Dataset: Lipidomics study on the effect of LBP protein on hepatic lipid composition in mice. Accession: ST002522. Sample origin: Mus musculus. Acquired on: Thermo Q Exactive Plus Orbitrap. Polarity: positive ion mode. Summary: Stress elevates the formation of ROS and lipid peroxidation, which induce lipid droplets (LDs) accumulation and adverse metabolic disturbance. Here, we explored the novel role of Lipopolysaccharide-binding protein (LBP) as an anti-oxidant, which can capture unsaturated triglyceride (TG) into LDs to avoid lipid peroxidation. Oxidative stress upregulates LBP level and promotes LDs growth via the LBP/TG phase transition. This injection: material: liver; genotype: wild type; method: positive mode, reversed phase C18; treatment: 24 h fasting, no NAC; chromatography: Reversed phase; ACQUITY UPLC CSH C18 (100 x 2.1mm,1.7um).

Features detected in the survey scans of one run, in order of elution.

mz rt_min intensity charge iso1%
412.250 1.42 1.3e6 - -
416.388 1.42 1.0e6 - -
354.983 1.42 7.1e5 - -
500.276 1.44 3.0e6 1 23
1157.652 1.46 6.6e6 1 70
1173.627 1.46 5.9e6 1 73
388.250 1.46 2.8e6 1 25
869.636 1.46 2.7e6 1 57
337.272 1.46 1.7e6 1 25
572.434 1.48 1.5e6 - -
568.091 1.48 1.4e6 3 114
1085.655 1.50 3.6e6 1 48
476.276 1.50 2.3e6 - -
1133.653 1.50 2.0e6 - -
550.328 1.50 1.8e6 - -
430.403 1.50 1.3e6 - -
570.280 1.50 1.1e6 - -
298.273 1.50 1.1e6 - -
874.782 1.50 7.6e5 - -
468.308 1.52 1.2e7 1 26
582.294 1.52 8.2e6 1 41
566.321 1.52 7.6e6 1 30
658.335 1.52 4.3e6 1 41
528.410 1.52 2.7e6 - -
564.246 1.52 2.6e6 - -
1149.624 1.52 2.0e6 - -
296.257 1.52 1.7e6 - -
280.263 1.52 1.5e6 - -
1115.606 1.52 1.4e6 - -
1062.658 1.54 2.7e6 - -
568.271 1.54 2.5e6 - -
258.278 1.54 1.9e6 - -
568.578 1.54 1.3e6 - -
548.274 1.56 3.7e6 1 38
484.383 1.56 3.1e6 - -
301.228 1.58 3.2e6 - -
279.158 1.58 2.8e6 - -
554.323 1.58 1.8e6 - -
408.394 1.58 1.5e6 - -
1110.656 1.58 1.1e6 - -
544.105 1.58 9.5e5 - -
1061.655 1.60 3.4e6 - -
440.357 1.60 2.9e6 - -
1019.609 1.60 1.6e6 - -
253.978 1.60 1.4e6 - -
1027.577 1.62 1.1e7 1 64
1013.655 1.62 4.3e6 1 48
1037.655 1.62 2.5e6 1 50
627.414 1.62 1.2e6 - -
358.979 1.64 6.6e6 - -
251.980 1.64 2.5e6 - -
634.334 1.64 2.4e6 - -
520.126 1.64 1.4e6 - -
361.273 1.66 9.7e6 1 28
448.341 1.66 6.2e6 1 28
360.976 1.66 3.5e6 - -
396.331 1.66 2.2e6 - -
301.223 1.66 1.9e6 - -
1067.605 1.66 1.4e6 - -
301.232 1.66 1.1e6 - -
1021.624 1.68 1.1e7 1 56
1003.577 1.68 8.1e6 1 45
424.341 1.70 7.6e6 1 30
452.276 1.70 7.4e6 1 26
337.273 1.70 4.4e6 - -
520.302 1.70 4.4e6 - -
324.325 1.70 3.7e6 1 34
1114.687 1.70 1.3e6 - -
403.232 1.70 1.2e6 - -
225.138 1.70 7.8e5 - -
571.357 1.71 1.1e7 1 20
485.286 1.71 2.9e6 1 32
529.311 1.71 2.8e6 - -
520.561 1.71 1.5e6 - -
339.288 1.71 1.1e6 - -
1091.694 1.71 8.1e5 - -
997.623 1.73 2.9e6 1 57
979.576 1.73 2.2e6 1 70
354.336 1.73 1.9e6 - -
467.276 1.73 1.6e6 - -
500.274 1.75 1.3e6 - -
1001.655 1.75 1.3e6 - -
1043.604 1.75 1.2e6 - -
590.426 1.75 1.1e6 - -
298.273 1.75 9.9e5 - -
525.277 1.75 7.3e5 - -
493.291 1.77 7.8e5 - -
558.294 1.79 8.3e6 1 29
549.277 1.79 5.4e5 - -
282.278 1.81 1.1e7 1 22
508.339 1.81 8.1e6 1 31
366.336 1.81 4.4e6 1 28
350.341 1.81 1.4e6 - -
505.311 1.81 1.4e6 - -
584.311 1.81 1.3e6 - -
516.306 1.81 9.7e5 - -
460.268 1.81 9.2e5 - -
502.373 1.81 9.0e5 - -
876.797 1.81 8.2e5 - -
872.768 1.81 5.8e5 - -
300.289 1.83 1.3e7 1 21
418.388 1.83 6.7e6 1 25
384.394 1.83 1.6e6 - -
732.546 1.83 8.0e5 - -
530.316 1.85 7.6e5 - -
688.520 1.87 9.0e5 - -
572.370 1.89 6.8e6 1 35
504.307 1.89 4.8e6 - -
400.341 1.89 3.6e6 1 33
444.403 1.89 1.5e6 - -
371.326 1.89 1.3e6 - -
644.494 1.89 1.3e6 - -
342.372 1.89 1.1e6 - -
442.367 1.89 1.1e6 - -
466.291 1.89 9.1e5 - -
1013.652 1.91 1.2e7 1 63
1015.669 1.91 1.2e7 1 47
534.294 1.91 8.6e6 1 28
400.377 1.91 4.0e6 1 27
973.622 1.91 1.9e6 - -
1042.688 1.91 1.8e6 - -
825.666 1.91 1.7e6 - -
496.304 1.93 1.3e7 - -
1508.981 1.93 3.5e6 1 87
1029.626 1.93 2.8e6 1 48
1261.316 1.93 1.4e6 - -
1067.702 1.93 1.0e6 - -
1486.997 1.95 4.6e6 1 59
500.350 1.95 2.5e6 - -
497.139 1.95 1.4e6 - -
495.630 1.97 2.7e6 - -
1010.644 1.97 1.4e6 - -
497.307 1.98 2.9e6 - -
586.334 1.98 2.9e6 - -
247.914 1.98 2.5e6 - -
515.312 1.98 1.7e6 2 87
247.922 1.98 1.4e6 - -
478.327 2.01 5.9e6 1 33
301.228 2.01 4.3e6 - -
248.165 2.01 1.5e6 - -
496.141 2.03 4.4e6 - -
496.529 2.03 3.4e6 - -
286.310 2.03 9.9e5 - -
356.351 2.04 1.1e7 1 30
496.271 2.04 4.7e6 - -
530.323 2.04 1.9e6 - -
531.272 2.06 1.3e6 - -
313.273 2.08 6.2e6 - -
342.336 2.08 3.1e6 - -
301.222 2.08 2.7e6 - -
426.357 2.10 7.1e6 1 27
436.281 2.10 7.1e6 1 19
529.398 2.10 6.2e6 1 33
1043.704 2.10 5.6e6 1 48
612.351 2.10 1.8e6 - -
424.363 2.10 1.3e6 - -
476.274 2.12 3.0e6 1 23
971.605 2.12 2.7e6 1 54
998.624 2.12 1.2e6 - -
658.509 2.14 1.6e6 - -
933.592 2.16 1.1e7 1 59
1001.656 2.16 3.5e6 1 54
955.575 2.16 6.4e5 1 73
583.323 2.18 2.6e6 1 30
508.339 2.18 1.1e6 - -
410.048 2.18 9.9e5 - -
1386.878 2.18 9.8e5 - -
536.295 2.18 7.8e5 - -
654.331 2.20 1.1e7 1 41
959.608 2.20 6.2e6 1 40
339.289 2.20 2.8e6 - -
324.289 2.20 1.2e6 - -
614.484 2.20 1.0e6 - -
1154.619 2.20 7.2e5 - -
318.299 2.20 6.5e5 - -
571.459 2.20 5.2e5 - -
368.351 2.22 1.1e7 1 25
637.305 2.22 5.0e6 1 40
352.356 2.22 3.8e6 1 23
560.311 2.22 2.7e6 1 36
601.334 2.22 2.5e6 1 33
535.299 2.22 2.4e6 - -
462.297 2.22 2.3e6 - -
286.310 2.22 7.5e5 - -
581.428 2.22 7.2e5 - -
710.394 2.22 6.4e5 - -
363.309 2.22 5.6e5 - -
682.363 2.24 7.7e6 1 39
526.430 2.24 1.4e6 1 45
724.409 2.24 1.4e6 1 53
352.320 2.24 1.2e6 1 35
1005.687 2.24 8.3e5 1 50
1023.637 2.24 7.3e5 - -
981.592 2.24 5.4e5 - -
738.425 2.26 3.2e6 1 34
498.201 2.26 9.5e5 - -
341.304 2.26 6.6e5 - -
497.193 2.26 6.0e5 - -
989.655 2.26 5.6e5 - -
659.287 2.28 7.0e5 - -
275.277 2.28 5.6e5 - -
482.360 2.30 7.4e6 1 30
398.262 2.30 1.7e6 1 29
482.403 2.30 9.8e5 - -
415.211 2.30 7.5e5 - -
576.330 2.30 6.2e5 - -
502.373 2.30 5.2e5 - -
460.268 2.32 1.1e6 - -
513.318 2.32 9.1e5 - -
506.324 2.34 2.5e6 1 29
394.367 2.34 5.7e5 - -
438.297 2.37 1.0e7 1 20
532.336 2.37 5.7e6 1 33
280.263 2.37 1.7e6 1 23
548.311 2.37 1.1e6 - -
734.573 2.37 8.5e5 1 40
716.551 2.37 7.5e5 1 38
420.310 2.37 6.0e5 1 35
674.463 2.37 5.7e5 1 49
508.376 2.39 7.7e6 1 29
412.287 2.39 1.4e6 1 24
760.579 2.39 7.0e5 1 54
536.370 2.41 2.3e6 1 32
468.308 2.43 1.0e7 1 23
739.529 2.43 4.1e6 1 46
464.313 2.43 2.7e6 1 25
530.357 2.43 1.6e6 1 27
755.503 2.43 1.5e6 1 47
738.532 2.43 9.6e5 - -
642.391 2.43 8.6e5 1 38
620.409 2.45 1.2e6 1 40
534.451 2.45 7.3e5 1 38
490.290 2.45 6.1e5 - -
430.234 2.50 7.7e6 1 28
446.420 2.50 3.3e6 1 34
429.226 2.50 1.4e6 - -
226.146 2.50 1.1e6 1 21
672.526 2.50 7.5e5 1 46
424.375 2.51 2.2e6 1 24
428.218 2.51 1.0e6 - -
900.799 2.51 9.8e5 1 63
628.499 2.51 9.5e5 1 38
902.814 2.51 8.4e5 - -
370.403 2.51 7.2e5 1 30
412.425 2.51 6.8e5 - -
898.783 2.51 6.4e5 - -
354.336 2.54 1.1e6 1 34
650.439 2.54 8.6e5 - -
338.341 2.54 5.2e5 1 20
380.349 2.56 1.2e6 1 25
584.472 2.56 9.7e5 - -
542.321 2.58 3.6e6 1 33
475.386 2.58 1.8e6 1 26
586.309 2.58 7.9e5 - -
720.630 2.58 7.7e5 1 45
590.321 2.60 2.6e6 1 30
566.321 2.60 2.1e6 1 35
435.393 2.60 1.9e6 1 33
300.289 2.60 1.3e6 - -
572.368 2.60 1.0e6 - -
483.011 2.60 7.5e5 - -
600.401 2.60 6.4e5 - -
558.295 2.60 5.4e5 - -
428.373 2.63 4.9e6 1 23
251.980 2.63 1.1e6 - -
408.292 2.63 7.1e5 1 39
376.011 2.63 6.3e5 - -
614.340 2.65 3.0e6 1 30
308.043 2.65 2.3e6 1 20
881.729 2.65 1.1e6 1 77
415.042 2.67 5.1e6 1 15
608.323 2.67 1.3e6 - -
808.033 2.69 2.2e6 2 68
524.443 2.69 1.9e6 - -
1331.398 2.69 7.7e5 2 202
1041.685 2.69 6.9e5 - -
1069.715 2.71 1.1e7 1 57
524.324 2.71 1.0e7 1 30
524.333 2.71 6.8e6 - -
524.310 2.71 4.2e6 - -
1019.703 2.71 2.8e6 - -
543.343 2.71 2.1e6 - -
1070.219 2.71 1.7e6 - -
805.025 2.71 1.2e6 2 119
1067.708 2.71 9.6e5 - -
625.491 2.71 8.6e5 - -
369.383 2.71 8.3e5 - -
1328.888 2.71 8.0e5 - -
261.930 2.71 6.1e5 - -
524.408 2.73 6.5e6 1 22
506.360 2.73 2.1e6 - -
1593.076 2.73 1.5e6 1 117
525.433 2.73 1.1e6 - -
1328.388 2.73 1.0e6 - -
525.155 2.73 8.7e5 - -
1066.707 2.73 7.5e5 - -
1137.710 2.73 7.4e5 - -
419.035 2.73 5.4e5 - -
524.141 2.74 1.4e6 - -
270.229 2.74 9.2e5 - -
614.366 2.76 4.9e6 1 46
525.336 2.76 3.1e6 - -
524.589 2.76 2.7e6 - -
524.161 2.76 1.9e6 - -
627.471 2.76 1.8e6 - -
1085.689 2.76 1.1e6 - -
786.599 2.76 6.2e5 - -
454.388 2.76 5.6e5 - -
269.226 2.79 2.8e6 - -
428.315 2.79 1.1e6 - -
524.430 2.81 3.7e6 - -
582.424 2.81 2.2e6 1 30
1020.706 2.81 1.2e6 - -
1073.748 2.81 8.9e5 - -
336.325 2.81 7.3e5 - -
572.367 2.83 3.5e6 1 28
487.278 2.83 1.7e6 - -
298.346 2.83 1.1e6 - -
532.336 2.83 9.8e5 - -
314.341 2.83 8.6e5 - -
464.312 2.85 8.6e6 1 28
370.367 2.85 6.1e6 1 25
510.355 2.85 2.8e6 1 25
1027.669 2.85 2.1e6 1 75
542.321 2.85 1.9e6 - -
534.294 2.85 1.4e6 - -
256.263 2.85 1.0e6 - -
898.784 2.85 8.6e5 - -
496.420 2.85 7.8e5 - -
329.247 2.85 6.1e5 - -
341.304 2.87 1.0e7 1 26
874.783 2.87 1.5e6 - -
583.444 2.87 1.4e6 - -
569.428 2.87 9.3e5 - -
240.906 2.87 6.7e5 - -
1007.604 2.87 5.5e5 - -
310.310 2.89 1.6e6 - -
1215.792 2.89 8.7e5 - -
1466.933 2.89 8.3e5 1 106
985.621 2.91 2.3e6 1 65
1464.429 2.91 7.4e5 - -
1464.931 2.91 5.3e5 - -
1444.955 2.93 5.1e6 1 94
520.279 2.93 1.1e6 - -
483.285 2.95 8.3e5 - -
301.222 2.95 7.7e5 - -
282.278 2.97 1.2e7 1 21
563.550 2.97 2.4e6 1 28
483.293 2.97 6.4e5 - -
508.339 2.99 6.8e6 1 37
382.346 2.99 1.9e6 1 29
396.383 2.99 1.5e6 1 27
533.279 2.99 1.3e6 - -
989.656 2.99 1.2e6 1 60
270.315 3.02 1.2e6 - -
372.346 3.02 7.1e5 - -
977.655 3.04 1.0e6 1 61
875.787 3.04 9.6e5 - -
884.615 3.04 8.0e5 1 56
530.405 3.04 7.6e5 1 35
576.402 3.04 7.1e5 - -
313.273 3.04 6.0e5 - -
1019.702 3.05 1.4e6 1 53
414.303 3.05 1.0e6 1 31
330.336 3.05 7.1e5 - -
873.772 3.05 6.8e5 - -
712.589 3.05 6.4e5 - -
706.506 3.08 1.3e6 - -
508.373 3.08 1.2e6 1 26
712.514 3.08 7.2e5 - -
480.381 3.08 6.4e5 1 30
690.533 3.10 5.1e6 - -
707.503 3.10 4.4e6 1 45
716.548 3.10 4.0e6 - -
733.518 3.10 4.0e6 1 45
274.273 3.10 3.0e6 1 19
713.511 3.10 3.0e6 1 45
709.540 3.10 2.4e6 1 42
457.472 3.10 1.5e6 1 29
353.266 3.10 1.5e6 - -
713.584 3.10 1.1e6 1 38
302.305 3.10 1.0e6 - -
686.574 3.10 9.3e5 1 40
437.193 3.10 9.0e5 1 40
708.543 3.10 8.0e5 - -
380.388 3.10 7.4e5 1 28
725.512 3.10 7.0e5 1 34
729.486 3.10 6.4e5 1 32
732.522 3.12 1.1e6 - -
670.309 3.16 1.1e6 - -
759.534 3.21 1.9e6 1 36
356.352 3.21 1.5e6 - -
735.556 3.21 9.3e5 1 47
739.600 3.21 5.8e5 1 42
743.560 3.23 6.5e6 1 42
739.526 3.23 2.6e6 1 44
742.564 3.23 1.3e6 - -
738.530 3.23 6.5e5 - -
675.264 3.23 5.3e5 1 41
653.282 3.23 5.2e5 - -
